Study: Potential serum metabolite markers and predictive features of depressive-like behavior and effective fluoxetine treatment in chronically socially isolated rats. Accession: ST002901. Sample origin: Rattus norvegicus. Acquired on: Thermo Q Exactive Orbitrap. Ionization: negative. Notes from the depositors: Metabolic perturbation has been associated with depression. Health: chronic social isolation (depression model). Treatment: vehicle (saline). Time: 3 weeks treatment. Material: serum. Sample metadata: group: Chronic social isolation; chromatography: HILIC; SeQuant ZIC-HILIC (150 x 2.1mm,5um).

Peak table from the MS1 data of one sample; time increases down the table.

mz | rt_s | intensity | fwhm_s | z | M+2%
258.0613 | 209 | 1.3e5 | 10 | - | -
142.0519 | 209 | 1.3e5 | 19 | - | -
187.0981 | 209 | 1.2e5 | 19 | - | -
105.0204 | 209 | 1.0e5 | 22 | - | -
253.0351 | 209 | 9.5e4 | 23 | - | -
339.1992 | 209 | 9.2e4 | 22 | - | -
190.0726 | 209 | 8.9e4 | 16 | - | -
130.9311 | 209 | 8.9e4 | 16 | - | -
140.9874 | 209 | 8.8e4 | 13 | - | -
183.0499 | 209 | 8.2e4 | 22 | - | -
162.9833 | 209 | 7.1e4 | 29 | - | -
126.0207 | 209 | 6.0e4 | 29 | - | -
86.0001 | 212 | 4.5e5 | 29 | - | -
496.2740 | 212 | 4.4e5 | 16 | 1 | -
116.9298 | 212 | 4.3e5 | 16 | - | -
115.0413 | 212 | 4.2e5 | 16 | - | -
79.9567 | 212 | 4.0e5 | 16 | - | -
284.9684 | 212 | 3.6e5 | 13 | - | -
116.9084 | 212 | 3.6e5 | 29 | - | -
89.0213 | 212 | 3.3e5 | 19 | - | -
162.0571 | 212 | 2.9e5 | 16 | - | -
83.0254 | 212 | 2.6e5 | 16 | - | -
265.1475 | 212 | 2.4e5 | 16 | - | -
453.1765 | 212 | 2.2e5 | 13 | - | -
412.1168 | 212 | 2.1e5 | 13 | - | -
101.0254 | 212 | 2.1e5 | 16 | - | -
166.0518 | 212 | 2.1e5 | 16 | - | -
99.0096 | 212 | 2.1e5 | 16 | - | -
89.0475 | 212 | 2.0e5 | 19 | - | -
79.9573 | 212 | 1.9e5 | 26 | - | -
163.0622 | 212 | 1.8e5 | 16 | - | -
131.0725 | 212 | 1.8e5 | 13 | - | -
133.0154 | 212 | 1.6e5 | 16 | - | -
311.1684 | 212 | 1.5e5 | 19 | - | -
96.0099 | 212 | 1.5e5 | 19 | - | -
593.3701 | 212 | 1.5e5 | 10 | - | -
267.0723 | 212 | 1.5e5 | 13 | - | -
231.9318 | 212 | 1.4e5 | 19 | - | -
144.9245 | 212 | 1.4e5 | 52 | - | -
345.1552 | 212 | 1.3e5 | 16 | - | -
201.0231 | 212 | 9.9e4 | 19 | - | -
89.0466 | 212 | 9.7e4 | 16 | - | -
89.0197 | 212 | 9.1e4 | 22 | - | -
130.0521 | 212 | 8.2e4 | 36 | - | -
688.9371 | 212 | 8.1e4 | 13 | - | -
209.0675 | 212 | 7.9e4 | 19 | - | -
135.0304 | 212 | 6.7e4 | 16 | - | -
195.0670 | 212 | 6.5e4 | 16 | - | -
216.9648 | 215 | 4.1e5 | 16 | - | -
216.9613 | 215 | 3.9e5 | 10 | - | -
217.0052 | 215 | 3.5e5 | 13 | - | -
217.0184 | 215 | 3.0e5 | 16 | - | -
216.9477 | 215 | 2.9e5 | 13 | - | -
171.9836 | 215 | 2.5e5 | 16 | - | -
216.9535 | 215 | 1.6e5 | 16 | - | -
115.9220 | 215 | 1.4e5 | 185 | - | -
63.9925 | 215 | 1.0e5 | 19 | - | -
153.0203 | 215 | 5.2e4 | 22 | - | -
218.9968 | 219 | 4.7e5 | 23 | - | -
230.0225 | 219 | 3.9e5 | 10 | - | -
286.0615 | 219 | 7.8e4 | 16 | - | -
287.0579 | 222 | 3.6e5 | 16 | - | -
456.9516 | 222 | 3.3e5 | 13 | - | -
243.9679 | 222 | 7.3e4 | 10 | - | -
182.0315 | 225 | 6.9e4 | 36 | - | -
160.9924 | 225 | 3.7e4 | 10 | - | -
435.0756 | 225 | 3.0e4 | 10 | - | -
164.8918 | 225 | 2.7e4 | 10 | - | -
157.0131 | 225 | 2.3e4 | 13 | - | -
365.0698 | 225 | 2.2e4 | 16 | - | -
289.0023 | 228 | 3.5e5 | 20 | 1 | -
187.0201 | 228 | 1.7e5 | 13 | - | -
116.0367 | 228 | 1.7e5 | 16 | - | -
149.0465 | 228 | 1.5e5 | 16 | - | -
239.0776 | 228 | 1.5e5 | 13 | - | -
301.9587 | 228 | 1.3e5 | 16 | - | -
181.0185 | 228 | 1.2e5 | 16 | - | -
190.0187 | 228 | 1.0e5 | 16 | - | -
231.0245 | 228 | 5.1e4 | 16 | - | -
150.0332 | 228 | 4.6e4 | 20 | - | -
89.0342 | 228 | 2.9e4 | 20 | - | -
196.0548 | 228 | 2.8e4 | 16 | - | -
259.9869 | 228 | 1.9e4 | 13 | - | -
886.5535 | 228 | 1.8e4 | 16 | - | -
147.0440 | 228 | 1.8e4 | 13 | - | -
89.0075 | 228 | 1.7e4 | 60 | - | -
163.0081 | 228 | 1.7e4 | 16 | - | -
230.0130 | 232 | 2.4e5 | 23 | 1 | -
382.2559 | 232 | 2.1e5 | 13 | - | -
212.0418 | 232 | 1.8e5 | 16 | - | -
257.0781 | 232 | 1.0e5 | 13 | - | -
197.8085 | 232 | 9.5e4 | 13 | - | -
74.0249 | 232 | 9.2e4 | 16 | - | -
144.0677 | 232 | 9.0e4 | 16 | - | -
195.8115 | 232 | 7.3e4 | 13 | - | -
357.0826 | 232 | 5.7e4 | 16 | - | -
199.8057 | 232 | 5.6e4 | 13 | - | -
98.0257 | 232 | 5.2e4 | 13 | - | -
249.0074 | 232 | 5.1e4 | 23 | - | -
306.1016 | 232 | 4.1e4 | 26 | - | -
146.0292 | 232 | 4.0e4 | 13 | - | -
297.1190 | 232 | 3.9e4 | 13 | - | -
307.1398 | 232 | 3.6e4 | 16 | - | -
289.1403 | 232 | 3.1e4 | 13 | - | -
170.0468 | 232 | 2.7e4 | 16 | - | -
124.0416 | 232 | 2.3e4 | 23 | - | -
107.0514 | 232 | 1.9e4 | 26 | - | -
292.0859 | 232 | 1.6e4 | 29 | - | -
167.0028 | 232 | 1.2e4 | 16 | - | -
88.0410 | 235 | 3.2e5 | 10 | 1 | -
186.0463 | 235 | 2.9e5 | 46 | 1 | 25
277.0734 | 235 | 2.4e5 | 23 | 1 | -
244.0634 | 235 | 2.3e5 | 16 | 1 | -
216.0565 | 235 | 2.2e5 | 42 | - | -
307.0842 | 235 | 9.9e4 | 20 | - | -
274.0740 | 235 | 8.0e4 | 13 | - | -
233.0127 | 235 | 7.8e4 | 20 | - | -
124.9852 | 235 | 7.6e4 | 16 | - | -
248.0774 | 235 | 7.2e4 | 13 | - | -
320.0735 | 235 | 7.2e4 | 13 | - | -
276.0772 | 235 | 6.3e4 | 20 | - | -
214.8807 | 235 | 5.9e4 | 20 | - | -
248.9219 | 235 | 5.9e4 | 23 | - | -
420.0784 | 235 | 4.8e4 | 13 | - | -
284.0873 | 235 | 4.5e4 | 29 | - | -
204.0882 | 235 | 4.5e4 | 20 | - | -
243.0671 | 235 | 4.4e4 | 16 | - | -
439.2251 | 235 | 4.4e4 | 23 | - | -
251.0522 | 235 | 4.4e4 | 13 | - | -
122.8955 | 235 | 3.5e4 | 16 | - | -
408.1509 | 235 | 3.2e4 | 20 | - | -
281.0877 | 235 | 2.9e4 | 23 | - | -
61.9750 | 235 | 2.4e4 | 23 | - | -
62.0006 | 235 | 2.3e4 | 16 | - | -
330.0765 | 235 | 2.3e4 | 13 | - | -
237.0367 | 235 | 2.2e4 | 13 | - | -
223.0091 | 235 | 2.2e4 | 29 | - | -
231.9436 | 235 | 2.1e4 | 16 | - | -
373.9796 | 235 | 2.1e4 | 13 | - | -
231.0683 | 235 | 2.1e4 | 33 | - | -
167.0237 | 235 | 2.0e4 | 29 | - | -
857.5184 | 235 | 1.8e4 | 43 | - | -
159.8878 | 235 | 1.5e4 | 16 | - | -
275.1137 | 235 | 1.5e4 | 26 | - | -
194.0426 | 238 | 4.5e5 | 16 | - | -
265.0676 | 238 | 4.1e5 | 13 | 1 | -
246.0667 | 238 | 1.9e5 | 29 | - | -
347.0845 | 238 | 1.6e5 | 13 | - | -
202.0727 | 238 | 9.0e4 | 16 | - | -
85.0299 | 238 | 3.7e4 | 36 | - | -
298.0777 | 238 | 2.4e4 | 16 | - | -
306.0878 | 238 | 2.2e4 | 20 | - | -
173.0270 | 238 | 2.0e4 | 36 | - | -
253.0194 | 238 | 1.4e4 | 29 | - | -
118.0173 | 238 | 1.4e4 | 59 | - | -
119.0265 | 238 | 1.2e4 | 46 | - | -
207.0516 | 238 | 1.2e4 | 40 | - | -
239.9975 | 241 | 2.8e5 | 20 | 1 | -
241.8992 | 241 | 2.0e5 | 16 | - | -
233.0840 | 241 | 1.4e5 | 13 | - | -
62.9852 | 241 | 9.7e4 | 16 | - | -
137.0367 | 241 | 9.0e4 | 13 | - | -
243.8992 | 241 | 8.2e4 | 16 | - | -
161.9145 | 241 | 6.1e4 | 20 | - | -
160.0413 | 241 | 5.5e4 | 23 | - | -
162.9409 | 241 | 5.2e4 | 16 | - | -
279.0266 | 241 | 4.8e4 | 20 | - | -
232.0875 | 241 | 3.5e4 | 10 | - | -
196.0456 | 241 | 3.4e4 | 20 | - | -
245.8949 | 241 | 3.1e4 | 16 | - | -
637.3954 | 241 | 3.1e4 | 16 | - | -
261.0784 | 241 | 2.8e4 | 70 | - | -
132.0507 | 241 | 2.2e4 | 16 | - | -
291.0891 | 241 | 2.0e4 | 23 | - | -
114.0209 | 241 | 1.9e4 | 46 | - | -
263.0940 | 241 | 1.9e4 | 20 | - | -
114.0256 | 241 | 1.8e4 | 43 | - | -
302.0144 | 241 | 1.7e4 | 16 | - | -
502.2213 | 241 | 1.4e4 | 13 | - | -
275.0165 | 245 | 8.3e4 | 16 | - | -
295.0821 | 245 | 7.9e4 | 19 | 1 | -
218.0562 | 245 | 6.9e4 | 36 | - | -
358.0775 | 245 | 6.9e4 | 16 | 1 | -
361.0630 | 245 | 6.5e4 | 23 | - | -
181.9960 | 245 | 6.3e4 | 10 | 1 | -
286.1407 | 245 | 6.3e4 | 16 | - | -
583.2670 | 245 | 5.9e4 | 23 | 1 | -
242.0343 | 245 | 5.5e4 | 13 | - | -
372.1773 | 245 | 5.4e4 | 26 | - | -
378.0321 | 245 | 4.8e4 | 16 | - | -
255.0180 | 245 | 4.7e4 | 13 | - | -
291.0178 | 245 | 4.3e4 | 13 | - | -
277.0558 | 245 | 4.2e4 | 13 | - | -
260.0024 | 245 | 2.7e4 | 16 | - | -
255.9923 | 245 | 2.5e4 | 20 | - | -
363.0600 | 245 | 2.3e4 | 20 | - | -
305.0684 | 245 | 2.1e4 | 30 | - | -
160.9364 | 245 | 1.7e4 | 26 | - | -
343.9695 | 245 | 1.7e4 | 16 | - | -
468.2084 | 245 | 9.5e3 | 20 | - | -
225.0444 | 248 | 7.1e4 | 13 | - | -
241.9768 | 248 | 6.6e4 | 16 | - | -
250.0755 | 248 | 6.1e4 | 20 | - | -
346.0777 | 248 | 5.3e4 | 16 | - | -
419.2568 | 248 | 3.3e4 | 20 | 1 | -
226.0220 | 248 | 2.4e4 | 13 | - | -
333.0283 | 248 | 2.3e4 | 16 | - | -
273.0423 | 248 | 2.3e4 | 43 | - | -
222.9921 | 248 | 1.9e4 | 13 | - | -
366.0676 | 248 | 1.5e4 | 23 | - | -
176.0030 | 248 | 1.4e4 | 16 | - | -
129.9769 | 248 | 1.2e4 | 30 | - | -
68.9957 | 248 | 9.7e3 | 30 | - | -
286.0390 | 248 | 9.3e3 | 13 | - | -
92.0351 | 251 | 2.7e5 | 39 | - | -
220.0466 | 251 | 2.1e5 | 33 | 1 | -
133.0518 | 251 | 1.3e5 | 23 | - | -
66.0097 | 251 | 1.0e5 | 20 | - | -
115.0220 | 251 | 7.1e4 | 49 | - | -
132.0466 | 251 | 3.5e4 | 16 | - | -
347.0379 | 251 | 3.0e4 | 20 | - | -
161.0272 | 251 | 2.1e4 | 13 | - | -
417.2412 | 251 | 1.9e4 | 20 | - | -
158.0468 | 251 | 1.8e4 | 36 | - | -
318.0636 | 251 | 1.7e4 | 16 | - | -
113.9902 | 251 | 1.1e4 | 37 | - | -
185.0229 | 254 | 2.8e5 | 17 | - | -
283.0821 | 254 | 2.4e5 | 16 | - | -
187.0199 | 254 | 8.0e4 | 17 | - | -
239.0775 | 254 | 5.0e4 | 23 | - | -
375.0865 | 254 | 3.7e4 | 23 | - | -
172.0624 | 254 | 3.7e4 | 20 | - | -
89.0343 | 254 | 3.1e4 | 47 | - | -
415.2253 | 254 | 3.0e4 | 20 | 1 | -
138.0318 | 254 | 3.0e4 | 16 | - | -
151.0080 | 254 | 2.9e4 | 13 | - | -
556.2482 | 254 | 2.0e4 | 13 | - | -
146.9842 | 254 | 1.4e4 | 20 | - | -
463.1127 | 254 | 1.4e4 | 13 | - | -
127.0162 | 254 | 1.3e4 | 36 | - | -
94.9727 | 254 | 1.2e4 | 27 | - | -
280.9391 | 254 | 1.1e4 | 27 | - | -
251.0037 | 254 | 1.1e4 | 30 | - | -
173.0827 | 254 | 9.4e3 | 23 | - | -
309.0107 | 254 | 9.1e3 | 20 | - | -
122.8996 | 254 | 8.6e3 | 33 | - | -
183.8986 | 254 | 8.2e3 | 23 | - | -
159.0310 | 254 | 7.5e3 | 23 | - | -
91.0043 | 258 | 3.8e5 | 50 | - | -
135.0464 | 258 | 1.4e5 | 26 | - | -
303.0720 | 258 | 1.3e5 | 23 | 1 | -
179.0358 | 258 | 1.3e5 | 30 | 1 | -
609.3642 | 258 | 5.6e4 | 20 | 1 | -
391.2253 | 258 | 4.6e4 | 23 | - | -
119.9482 | 258 | 3.4e4 | 23 | - | -
322.1329 | 258 | 1.9e4 | 17 | - | -
244.0510 | 258 | 1.7e4 | 30 | - | -
232.0080 | 258 | 1.6e4 | 36 | - | -
94.9258 | 258 | 1.5e4 | 13 | - | -
220.9765 | 258 | 1.5e4 | 13 | - | -
173.9874 | 258 | 1.4e4 | 13 | - | -
180.0168 | 258 | 1.3e4 | 17 | - | -
258.0079 | 258 | 1.2e4 | 20 | - | -
129.0206 | 261 | 1.9e5 | 40 | 1 | -
512.2681 | 261 | 1.1e5 | 20 | 1 | -
73.0296 | 261 | 8.9e4 | 43 | - | -
166.0518 | 261 | 6.1e4 | 60 | - | -
314.0816 | 261 | 5.4e4 | 17 | - | -
245.0475 | 261 | 4.9e4 | 36 | - | -
218.9971 | 261 | 4.6e4 | 17 | - | -
180.8796 | 261 | 2.8e4 | 50 | - | -
92.9286 | 261 | 1.8e4 | 20 | - | -
119.0317 | 261 | 1.7e4 | 20 | - | -
301.1403 | 261 | 1.4e4 | 17 | - | -
215.0679 | 261 | 1.4e4 | 23 | - | -
177.0414 | 261 | 1.1e4 | 20 | - | -
199.0229 | 261 | 7.5e3 | 17 | - | -
88.9886 | 261 | 7.3e3 | 13 | - | -
145.0782 | 264 | 3.6e5 | 20 | 1 | -
142.0520 | 264 | 1.9e5 | 13 | 1 | -
155.0031 | 264 | 1.8e5 | 17 | - | -
251.0861 | 264 | 1.3e5 | 20 | 1 | -
398.1009 | 264 | 8.1e4 | 24 | 1 | 34
317.0697 | 264 | 6.6e4 | 20 | 1 | -
231.0987 | 264 | 5.9e4 | 20 | - | -
140.0113 | 264 | 4.7e4 | 17 | - | -
405.2128 | 264 | 3.3e4 | 53 | - | -
195.0602 | 264 | 2.1e4 | 17 | - | -
341.1175 | 264 | 1.9e4 | 13 | - | -
183.0167 | 264 | 1.8e4 | 13 | - | -
238.9636 | 264 | 1.7e4 | 13 | - | -
461.0968 | 264 | 1.4e4 | 26 | - | -
297.1528 | 264 | 9.0e3 | 26 | - | -
390.0677 | 268 | 3.6e5 | 17 | 1 | -
134.8959 | 268 | 3.0e5 | 20 | - | -
227.9976 | 268 | 1.6e5 | 17 | - | -
711.2995 | 268 | 8.1e4 | 17 | 1 | -
137.0256 | 268 | 8.0e4 | 24 | - | -
297.1189 | 268 | 6.4e4 | 13 | - | -
503.1039 | 268 | 5.8e4 | 13 | - | -
335.1347 | 268 | 4.1e4 | 20 | - | -
245.1143 | 268 | 4.0e4 | 17 | - | -
451.9726 | 268 | 3.9e4 | 13 | - | -
287.0442 | 268 | 3.6e4 | 23 | - | -
287.0900 | 268 | 2.8e4 | 13 | - | -
490.9727 | 268 | 2.7e4 | 17 | - | -
377.1452 | 268 | 2.6e4 | 17 | - | -
425.0892 | 268 | 2.3e4 | 13 | - | -
733.2823 | 268 | 2.2e4 | 17 | - | -
303.0178 | 268 | 2.2e4 | 24 | - | -
392.0477 | 268 | 1.7e4 | 23 | - | -
194.0829 | 268 | 8.6e3 | 30 | - | -
176.0572 | 271 | 2.0e5 | 20 | - | -
75.0089 | 271 | 1.3e5 | 66 | - | -
211.9903 | 271 | 1.2e5 | 27 | - | -
363.0489 | 271 | 1.1e5 | 20 | - | -
246.0077 | 271 | 8.3e4 | 17 | - | -
151.0411 | 271 | 8.1e4 | 20 | - | -
188.9504 | 271 | 7.7e4 | 133 | - | -
199.0386 | 271 | 7.5e4 | 20 | - | -
677.1058 | 271 | 7.1e4 | 20 | - | -
545.0603 | 271 | 6.8e4 | 13 | - | -
429.9905 | 271 | 4.6e4 | 17 | - | -
365.0457 | 271 | 3.7e4 | 17 | - | -
270.1093 | 271 | 3.2e4 | 17 | - | -
488.9758 | 271 | 3.1e4 | 13 | - | -
367.0128 | 271 | 2.6e4 | 27 | - | -
611.1111 | 271 | 2.5e4 | 30 | - | -
225.9855 | 271 | 2.1e4 | 14 | - | -
144.9609 | 271 | 1.5e4 | 47 | - | -
464.0950 | 271 | 1.2e4 | 20 | - | -
126.0322 | 271 | 8.5e3 | 33 | - | -
209.0673 | 274 | 6.2e4 | 40 | - | -
267.0722 | 274 | 2.7e4 | 17 | - | -
794.3430 | 274 | 2.6e4 | 24 | - | -
276.0180 | 274 | 2.5e4 | 20 | - | -
201.0355 | 274 | 2.3e4 | 30 | - | -
211.9709 | 274 | 1.9e4 | 20 | - | -
548.1437 | 274 | 1.8e4 | 24 | - | -
145.0153 | 274 | 1.7e4 | 53 | - | -
100.0413 | 274 | 1.5e4 | 34 | - | -
212.0324 | 274 | 9.7e3 | 20 | - | -
134.8959 | 278 | 4.2e5 | 23 | - | -
496.2735 | 278 | 2.6e5 | 34 | 1 | -
132.0466 | 278 | 2.4e5 | 24 | - | -
211.9946 | 278 | 2.3e5 | 13 | - | -
79.9573 | 278 | 1.6e5 | 20 | - | -
160.8430 | 278 | 1.4e5 | 24 | - | -
399.0503 | 278 | 1.4e5 | 20 | 1 | -
162.8401 | 278 | 1.3e5 | 27 | - | -
212.0166 | 278 | 1.1e5 | 20 | - | -
136.8928 | 278 | 9.8e4 | 47 | - | -
205.0721 | 278 | 7.6e4 | 17 | - | -
80.9656 | 278 | 6.3e4 | 17 | - | -
677.0303 | 278 | 5.6e4 | 20 | 1 | -
211.9217 | 278 | 4.7e4 | 17 | - | -
491.0796 | 278 | 4.7e4 | 20 | - | -
212.0195 | 278 | 4.6e4 | 20 | - | -
581.3331 | 278 | 4.1e4 | 30 | 1 | -
164.8369 | 278 | 3.6e4 | 27 | - | -
74.6771 | 278 | 3.4e4 | 10 | - | -
79.9545 | 278 | 3.2e4 | 13 | - | -
462.9677 | 278 | 3.2e4 | 27 | - | -
483.1194 | 278 | 2.9e4 | 17 | - | -
89.0142 | 278 | 2.8e4 | 20 | - | -
448.9893 | 278 | 2.4e4 | 27 | - | -
718.5216 | 278 | 2.2e4 | 20 | - | -
310.1158 | 278 | 2.0e4 | 17 | - | -
170.8342 | 278 | 1.9e4 | 23 | - | -
498.1008 | 278 | 1.9e4 | 20 | - | -
132.9014 | 278 | 1.8e4 | 34 | - | -
131.0387 | 278 | 1.6e4 | 20 | - | -
311.9273 | 278 | 1.5e4 | 27 | - | -
141.9249 | 278 | 1.1e4 | 106 | - | -
124.0164 | 278 | 9.2e3 | 23 | - | -
81.9526 | 278 | 7.9e3 | 20 | - | -
229.9766 | 281 | 5.0e5 | 20 | 1 | 6
291.9590 | 281 | 4.5e5 | 20 | 1 | 12
442.0381 | 281 | 3.0e5 | 17 | 1 | 8
655.0483 | 281 | 2.9e5 | 17 | 1 | 17
105.0205 | 281 | 2.1e5 | 13 | - | -
79.9567 | 281 | 1.3e5 | 27 | - | -
709.2843 | 281 | 1.0e5 | 20 | 1 | -
638.0217 | 281 | 1.0e5 | 17 | 1 | 14
388.0343 | 281 | 9.1e4 | 20 | 1 | -
470.0695 | 281 | 5.1e4 | 20 | - | -
279.9896 | 281 | 4.6e4 | 27 | - | -
345.0552 | 281 | 4.6e4 | 20 | - | -
135.8959 | 281 | 4.2e4 | 27 | - | -
327.0447 | 281 | 3.8e4 | 17 | - | -
79.9554 | 281 | 3.3e4 | 27 | - | -
169.8348 | 281 | 2.9e4 | 20 | - | -
409.0234 | 281 | 2.8e4 | 23 | - | -
278.0700 | 281 | 2.4e4 | 37 | - | -
398.9359 | 281 | 2.0e4 | 24 | - | -
360.0393 | 281 | 1.9e4 | 24 | - | -
167.8376 | 281 | 1.8e4 | 23 | - | -
80.9644 | 281 | 1.8e4 | 30 | - | -
504.9682 | 281 | 1.7e4 | 17 | - | -
127.8715 | 281 | 1.5e4 | 27 | - | -
